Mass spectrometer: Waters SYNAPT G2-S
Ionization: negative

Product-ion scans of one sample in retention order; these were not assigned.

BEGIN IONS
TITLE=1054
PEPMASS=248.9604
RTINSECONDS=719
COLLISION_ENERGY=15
80.007 541
112.985 818
139.146 696
206.126 666
209.078 424
220.150 999
237.094 424
END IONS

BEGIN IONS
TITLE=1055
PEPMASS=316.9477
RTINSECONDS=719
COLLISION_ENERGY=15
83.025 459
112.986 599
183.055 422
209.153 999
234.085 955
245.048 755
252.073 422
270.213 910
END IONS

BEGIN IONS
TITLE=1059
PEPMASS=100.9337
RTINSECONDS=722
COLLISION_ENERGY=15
50.211 746
51.766 260
52.024 311
61.348 283
65.655 283
67.595 312
69.657 283
76.578 268
81.508 999
100.933 252
END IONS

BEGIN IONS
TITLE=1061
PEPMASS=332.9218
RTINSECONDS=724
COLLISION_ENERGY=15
112.988 586
158.953 608
179.998 543
194.053 999
206.899 391
221.024 326
235.074 847
265.046 391
306.153 369
END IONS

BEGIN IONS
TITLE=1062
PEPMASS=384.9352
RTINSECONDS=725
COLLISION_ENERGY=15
74.911 298
164.996 359
173.984 440
181.044 234
181.049 640
196.079 639
214.061 300
227.033 639
236.170 999
END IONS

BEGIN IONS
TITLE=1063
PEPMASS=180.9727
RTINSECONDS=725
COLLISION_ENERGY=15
51.102 999
END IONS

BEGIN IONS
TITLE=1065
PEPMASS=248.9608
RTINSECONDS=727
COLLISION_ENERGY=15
79.109 322
81.876 432
111.068 322
132.123 322
168.948 435
174.786 532
176.134 999
182.984 500
204.981 451
207.842 516
END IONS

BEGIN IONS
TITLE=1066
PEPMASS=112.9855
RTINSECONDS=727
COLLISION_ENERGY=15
99.927 999
108.926 923
END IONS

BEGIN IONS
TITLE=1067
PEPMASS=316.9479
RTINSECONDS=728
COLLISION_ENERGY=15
112.984 999
116.035 171
166.998 719
195.951 244
197.037 536
203.970 195
207.101 195
END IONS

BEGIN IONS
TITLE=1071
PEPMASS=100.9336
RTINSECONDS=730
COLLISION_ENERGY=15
50.416 458
54.378 916
56.860 999
66.186 562
69.201 916
75.834 496
77.599 473
78.149 728
82.267 707
98.362 479
END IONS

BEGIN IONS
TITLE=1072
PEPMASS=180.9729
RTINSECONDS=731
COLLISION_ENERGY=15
72.840 999
103.641 604
END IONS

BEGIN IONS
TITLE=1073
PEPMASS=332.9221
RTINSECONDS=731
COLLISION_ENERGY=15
74.024 863
112.988 999
217.123 473
261.993 447
265.146 815
294.003 500
END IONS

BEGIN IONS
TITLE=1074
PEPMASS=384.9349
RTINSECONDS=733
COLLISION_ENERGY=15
112.986 810
113.990 837
116.928 999
118.900 702
138.909 972
215.109 729
216.993 810
229.978 540
232.024 837
312.171 864
END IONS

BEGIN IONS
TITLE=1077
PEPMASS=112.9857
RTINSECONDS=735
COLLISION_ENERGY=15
51.007 999
54.059 723
66.981 792
87.122 964
95.920 482
END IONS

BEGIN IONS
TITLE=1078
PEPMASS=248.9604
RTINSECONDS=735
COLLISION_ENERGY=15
57.664 349
64.522 581
112.986 694
116.929 395
147.494 999
150.044 743
END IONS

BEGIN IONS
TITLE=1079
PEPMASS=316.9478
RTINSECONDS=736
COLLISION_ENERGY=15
80.965 999
112.984 137
112.988 513
138.891 314
175.019 412
270.013 412
272.971 491
END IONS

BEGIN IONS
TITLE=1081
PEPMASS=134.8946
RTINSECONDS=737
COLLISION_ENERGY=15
134.896 999
END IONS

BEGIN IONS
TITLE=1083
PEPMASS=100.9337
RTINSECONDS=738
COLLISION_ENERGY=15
51.007 324
56.030 449
83.931 999
END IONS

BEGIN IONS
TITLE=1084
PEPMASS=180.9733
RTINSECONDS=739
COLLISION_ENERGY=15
83.395 451
116.932 483
119.048 580
164.446 999
END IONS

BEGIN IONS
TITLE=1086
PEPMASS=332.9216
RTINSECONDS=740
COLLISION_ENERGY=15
102.934 877
112.984 577
116.931 585
138.910 414
167.029 975
180.973 877
197.040 682
228.946 390
255.235 414
280.352 999
END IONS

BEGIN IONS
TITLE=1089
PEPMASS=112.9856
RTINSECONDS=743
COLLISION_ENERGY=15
52.072 570
78.877 580
94.020 935
105.978 999
110.873 451
END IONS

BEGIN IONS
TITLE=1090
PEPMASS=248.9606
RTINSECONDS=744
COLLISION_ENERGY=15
83.929 465
112.986 999
118.905 418
123.008 488
179.056 743
204.029 325
END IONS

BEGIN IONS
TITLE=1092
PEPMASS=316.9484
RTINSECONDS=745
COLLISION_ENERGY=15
82.089 283
112.985 999
134.983 416
175.039 265
195.066 184
207.008 389
231.058 133
251.124 177
END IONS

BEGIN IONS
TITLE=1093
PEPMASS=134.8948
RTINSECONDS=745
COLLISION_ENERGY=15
81.304 999
134.896 443
END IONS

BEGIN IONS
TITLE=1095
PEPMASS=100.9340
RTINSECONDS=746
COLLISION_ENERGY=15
56.459 616
57.854 785
68.161 502
71.268 413
83.931 502
86.764 999
90.551 708
END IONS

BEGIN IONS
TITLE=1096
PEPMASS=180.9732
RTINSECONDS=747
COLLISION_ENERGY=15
90.019 516
119.051 709
159.975 999
END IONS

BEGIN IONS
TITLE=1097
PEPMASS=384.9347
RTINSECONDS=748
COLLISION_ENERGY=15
112.985 611
117.058 544
120.994 555
165.019 999
173.020 777
301.077 860
340.199 444
END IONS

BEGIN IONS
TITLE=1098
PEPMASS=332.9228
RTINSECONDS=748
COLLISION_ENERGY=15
100.934 357
112.984 424
128.032 380
183.888 642
200.011 999
205.002 404
226.089 404
246.071 380
END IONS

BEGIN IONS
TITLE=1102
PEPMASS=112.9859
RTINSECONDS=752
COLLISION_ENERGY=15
100.078 999
END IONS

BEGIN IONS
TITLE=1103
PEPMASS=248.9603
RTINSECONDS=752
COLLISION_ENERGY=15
65.798 459
112.986 563
116.928 999
122.023 405
END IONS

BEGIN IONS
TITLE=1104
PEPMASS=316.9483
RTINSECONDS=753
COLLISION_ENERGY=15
112.985 468
116.931 999
139.003 531
171.103 999
200.988 593
220.975 593
END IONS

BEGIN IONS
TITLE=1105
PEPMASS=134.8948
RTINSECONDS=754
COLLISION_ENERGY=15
99.928 200
101.925 275
134.894 999
END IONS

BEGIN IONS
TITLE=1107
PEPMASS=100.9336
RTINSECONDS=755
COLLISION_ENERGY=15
52.934 940
83.933 999
91.910 881
END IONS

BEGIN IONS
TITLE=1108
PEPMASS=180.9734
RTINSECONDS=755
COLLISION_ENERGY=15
78.062 638
111.514 555
140.941 999
157.411 389
161.033 833
END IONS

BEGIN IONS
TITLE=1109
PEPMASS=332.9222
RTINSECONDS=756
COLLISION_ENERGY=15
96.961 897
111.026 666
147.030 794
198.863 461
204.088 563
213.015 768
238.091 973
246.069 537
268.032 615
314.772 999
END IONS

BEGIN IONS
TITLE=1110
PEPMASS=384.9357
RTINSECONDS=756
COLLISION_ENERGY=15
84.938 360
112.984 999
112.988 801
206.898 630
209.119 383
216.993 450
236.906 472
258.078 517
311.168 810
370.891 495
END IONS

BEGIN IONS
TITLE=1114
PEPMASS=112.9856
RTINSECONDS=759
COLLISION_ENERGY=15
66.856 999
END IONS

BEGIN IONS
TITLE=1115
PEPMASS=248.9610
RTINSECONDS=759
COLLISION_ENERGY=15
137.023 999
160.041 230
190.942 338
220.949 307
END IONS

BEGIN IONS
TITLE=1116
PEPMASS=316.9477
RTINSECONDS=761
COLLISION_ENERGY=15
92.118 795
112.983 999
112.988 803
136.038 575
192.974 460
208.815 630
208.910 602
241.169 493
300.979 658
308.670 822
END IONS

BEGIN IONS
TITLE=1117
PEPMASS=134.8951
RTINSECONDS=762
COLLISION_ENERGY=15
99.927 475
100.125 549
114.675 495
134.895 999
END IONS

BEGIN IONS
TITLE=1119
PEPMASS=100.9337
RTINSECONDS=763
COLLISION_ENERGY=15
50.602 347
54.389 275
54.413 350
57.517 316
64.925 266
67.576 999
69.621 283
70.248 250
74.652 579
74.667 449
END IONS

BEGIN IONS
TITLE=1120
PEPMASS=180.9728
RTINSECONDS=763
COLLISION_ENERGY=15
119.049 999
176.733 714
END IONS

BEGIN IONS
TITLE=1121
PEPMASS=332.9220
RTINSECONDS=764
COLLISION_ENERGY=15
90.121 182
112.987 999
128.036 130
145.980 226
149.039 278
192.049 130
202.011 460
245.041 147
290.104 217
END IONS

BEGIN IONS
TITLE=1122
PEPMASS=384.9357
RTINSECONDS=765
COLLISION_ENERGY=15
93.033 310
112.986 999
143.011 770
164.034 419
180.973 378
227.086 702
235.100 270
235.993 391
270.021 419
271.089 297
END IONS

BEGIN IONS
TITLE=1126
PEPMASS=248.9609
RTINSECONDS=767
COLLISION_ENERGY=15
89.014 431
103.113 339
112.985 999
137.059 396
166.014 377
203.107 471
203.260 337
END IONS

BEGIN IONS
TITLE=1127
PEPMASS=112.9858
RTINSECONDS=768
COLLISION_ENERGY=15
99.925 999
END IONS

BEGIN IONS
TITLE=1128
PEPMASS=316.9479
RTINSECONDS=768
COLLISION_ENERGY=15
97.946 637
112.985 999
116.924 643
134.895 448
182.122 643
194.078 727
199.855 643
END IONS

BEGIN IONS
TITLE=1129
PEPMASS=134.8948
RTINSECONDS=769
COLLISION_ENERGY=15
89.934 238
99.926 630
102.183 202
134.895 999
END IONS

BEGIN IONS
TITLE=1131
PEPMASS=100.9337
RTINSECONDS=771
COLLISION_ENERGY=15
78.065 633
89.061 963
100.933 999
END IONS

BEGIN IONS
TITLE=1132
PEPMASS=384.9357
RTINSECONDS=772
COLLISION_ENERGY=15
79.957 468
112.986 999
114.989 404
150.031 404
216.991 468
225.913 595
256.997 404
260.097 638
306.280 446
311.171 872
END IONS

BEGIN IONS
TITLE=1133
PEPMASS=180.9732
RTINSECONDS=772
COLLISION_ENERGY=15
93.033 836
140.110 999
140.938 836
END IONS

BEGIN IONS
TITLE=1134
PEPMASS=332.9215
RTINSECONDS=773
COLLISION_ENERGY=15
112.986 999
113.987 471
116.928 322
223.995 440
END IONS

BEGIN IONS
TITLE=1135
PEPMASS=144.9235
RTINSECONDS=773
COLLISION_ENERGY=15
70.919 375
92.029 999
99.925 549
100.933 500
END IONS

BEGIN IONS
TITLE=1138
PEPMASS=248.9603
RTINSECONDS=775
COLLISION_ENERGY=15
101.922 406
112.987 254
191.952 762
201.127 423
205.955 456
230.845 390
231.015 999
234.099 322
END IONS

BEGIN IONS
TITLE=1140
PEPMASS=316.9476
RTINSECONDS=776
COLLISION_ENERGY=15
116.926 685
138.058 999
187.037 627
193.992 411
END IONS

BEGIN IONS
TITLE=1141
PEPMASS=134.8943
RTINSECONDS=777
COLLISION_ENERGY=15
99.925 380
134.893 999
END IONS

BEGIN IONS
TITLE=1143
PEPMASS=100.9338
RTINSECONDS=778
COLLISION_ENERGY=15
51.913 269
52.925 457
53.935 519
70.972 500
78.038 596
79.947 365
94.972 765
100.935 999
END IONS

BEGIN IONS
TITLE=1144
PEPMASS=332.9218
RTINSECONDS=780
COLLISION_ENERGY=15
112.984 999
145.064 444
147.044 777
175.982 527
193.822 805
197.048 472
205.093 416
223.991 527
END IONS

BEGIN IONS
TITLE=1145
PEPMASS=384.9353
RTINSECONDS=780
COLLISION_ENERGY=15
75.004 280
112.987 479
178.051 180
183.014 500
194.031 290
239.052 179
311.167 480
343.079 210
368.321 999
379.153 200
END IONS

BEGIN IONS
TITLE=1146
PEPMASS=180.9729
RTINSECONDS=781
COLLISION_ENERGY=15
83.022 607
119.051 999
END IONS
